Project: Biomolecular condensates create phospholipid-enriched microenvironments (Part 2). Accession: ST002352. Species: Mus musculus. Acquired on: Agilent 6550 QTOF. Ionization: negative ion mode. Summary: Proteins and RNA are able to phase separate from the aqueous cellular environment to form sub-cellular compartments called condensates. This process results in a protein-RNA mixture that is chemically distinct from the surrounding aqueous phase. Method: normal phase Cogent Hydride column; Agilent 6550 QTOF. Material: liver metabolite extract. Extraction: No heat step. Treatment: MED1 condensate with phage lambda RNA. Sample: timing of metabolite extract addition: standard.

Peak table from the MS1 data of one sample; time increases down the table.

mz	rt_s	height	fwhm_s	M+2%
331.043	1593	2.9e4	146	-
351.047	1593	2.0e4	126	-
681.067	1593	1.4e4	37	-
351.021	1594	2.7e4	66	-
295.012	1594	1.6e4	91	-
281.045	1594	1.5e4	75	-
176.999	1594	1.2e4	19	-
269.009	1594	7.8e3	18	-
312.022	1595	7.8e3	19	-
358.037	1596	7.9e3	12	-
298.006	1597	1.2e4	43	-
191.034	1598	2.4e4	12	-
207.995	1598	1.6e4	85	-
189.035	1598	9.9e3	37	-
234.026	1599	1.6e4	82	-
332.042	1600	2.0e4	125	-
287.037	1600	1.6e4	96	-
153.011	1601	1.5e4	15	-
392.009	1601	7.9e3	12	-
280.048	1602	1.6e4	93	-
660.088	1602	1.4e4	36	-
34.968	1602	1.1e4	30	-
1035.993	1602	1.0e4	14	-
209.992	1602	9.5e3	25	-
230.988	1602	8.8e3	30	-
365.017	1603	9.0e3	22	-
322.006	1604	1.1e4	42	-
357.039	1604	9.1e3	18	-
644.115	1604	8.4e3	12	-
222.018	1605	1.2e4	58	-
251.007	1605	1.2e4	42	-
189.020	1607	1.1e4	44	-
87.008	1607	1.1e4	48	-
953.177	1609	9.8e3	34	-
115.921	1609	8.9e3	8	-
215.067	1609	8.8e3	33	-
44.997	1610	9.2e3	6	-
326.989	1612	1.3e4	84	-
973.157	1613	1.8e4	79	-
259.002	1613	1.0e4	37	-
278.050	1613	9.6e3	8	-
210.988	1614	1.4e4	57	-
333.038	1614	1.2e4	62	-
138.989	1614	9.1e3	6	-
339.019	1616	1.7e4	94	-
366.013	1618	1.3e4	56	-
235.041	1620	2.5e4	58	-
215.042	1620	1.4e4	62	-
192.992	1620	1.1e4	64	-
348.059	1621	1.2e4	59	-
952.178	1622	1.4e4	57	-
353.034	1622	1.3e4	60	-
290.034	1622	1.2e4	42	-
253.998	1624	1.1e4	55	-
294.984	1626	1.3e4	66	-
180.992	1626	1.1e4	54	-
644.115	1626	9.6e3	10	-
289.032	1629	1.7e4	115	-
674.041	1629	1.5e4	78	-
196.027	1629	1.3e4	55	-
161.020	1629	1.3e4	53	-
316.044	1630	1.3e4	60	-
139.998	1633	1.2e4	55	-
153.013	1634	1.4e4	53	-
61.018	1634	1.1e4	8	-
172.030	1634	1.1e4	6	-
190.020	1635	1.2e4	55	-
189.020	1636	1.1e4	17	-
289.272	1638	1.3e4	12	-
290.035	1639	1.1e4	11	-
197.023	1641	1.3e4	63	-
355.028	1645	1.6e4	119	-
120.035	1646	1.7e4	127	-
254.994	1647	1.3e4	70	-
353.034	1648	1.3e4	7	-
957.183	1650	1.5e4	70	-
316.044	1650	1.4e4	14	-
348.059	1651	1.3e4	7	-
294.984	1652	1.3e4	6	-
234.045	1654	1.9e4	155	-
275.058	1654	1.6e4	113	-
235.040	1658	2.4e4	28	-
391.008	1660	1.6e4	83	-
142.994	1660	1.5e4	97	-
117.020	1663	1.7e4	89	-
153.013	1664	1.4e4	12	-
235.043	1670	2.2e4	8	-
226.995	1671	1.6e4	102	-
234.026	1673	1.6e4	9	-
980.016	1676	1.7e4	143	-
276.994	1678	1.7e4	128	-
153.014	1683	1.4e4	10	-
234.026	1684	1.5e4	9	-
391.008	1687	1.7e4	38	-
226.995	1692	1.5e4	12	-
231.051	1697	1.7e4	120	-
103.024	1698	1.6e4	11	-
235.040	1712	2.5e4	50	-
391.008	1717	1.6e4	6	-
407.091	1722	1.8e4	121	-
231.051	1729	1.6e4	7	-
